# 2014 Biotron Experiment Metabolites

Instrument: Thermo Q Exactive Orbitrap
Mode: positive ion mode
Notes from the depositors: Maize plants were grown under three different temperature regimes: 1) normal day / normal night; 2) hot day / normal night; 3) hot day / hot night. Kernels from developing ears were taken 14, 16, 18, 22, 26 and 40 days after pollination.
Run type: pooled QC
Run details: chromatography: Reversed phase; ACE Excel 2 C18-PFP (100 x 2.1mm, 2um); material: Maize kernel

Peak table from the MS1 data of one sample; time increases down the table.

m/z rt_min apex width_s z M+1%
83.041 15.19 2.0e5 8 - -
86.097 15.19 8.9e4 3 - -
83.053 15.20 1.9e5 2 - -
83.077 15.20 9.6e4 6 - -
199.169 15.20 8.3e5 5 1 13
102.536 15.20 8.1e4 16 - -
287.221 15.20 7.9e4 4 - -
101.060 15.20 7.7e4 6 - -
111.117 15.21 4.1e5 4 1 9
129.127 15.21 9.9e4 5 - -
83.081 15.23 2.1e5 5 - -
420.763 15.24 1.4e5 105 - -
83.041 15.25 2.2e5 4 - -
728.556 15.26 8.0e4 109 - -
263.237 15.26 2.8e5 5 1 16
371.182 15.26 1.0e5 4 - -
246.132 15.26 9.6e4 4 - -
90.507 15.26 8.6e4 7 - -
338.276 15.26 8.5e4 4 - -
355.283 15.27 1.4e6 4 1 22
89.507 15.27 3.1e5 4 - -
337.273 15.28 3.6e5 5 - -
86.097 15.28 8.5e4 7 - -
391.250 15.29 2.2e5 11 1 23
340.283 15.29 7.7e4 5 - -
102.034 15.32 6.3e5 1 - -
83.052 15.32 2.0e5 5 - -
89.507 15.33 3.3e5 4 - -
83.077 15.33 9.3e4 3 - -
285.278 15.34 7.4e4 7 - -
86.097 15.34 7.6e4 2 - -
83.052 15.35 2.1e5 1 - -
83.045 15.35 8.7e4 6 - -
101.060 15.35 7.9e4 4 - -
83.041 15.35 2.3e5 8 - -
223.205 15.36 8.0e5 5 1 15
90.507 15.36 9.2e4 5 - -
89.507 15.38 3.1e5 1 - -
280.263 15.39 8.4e5 20 - -
756.551 15.40 1.0e5 150 - -
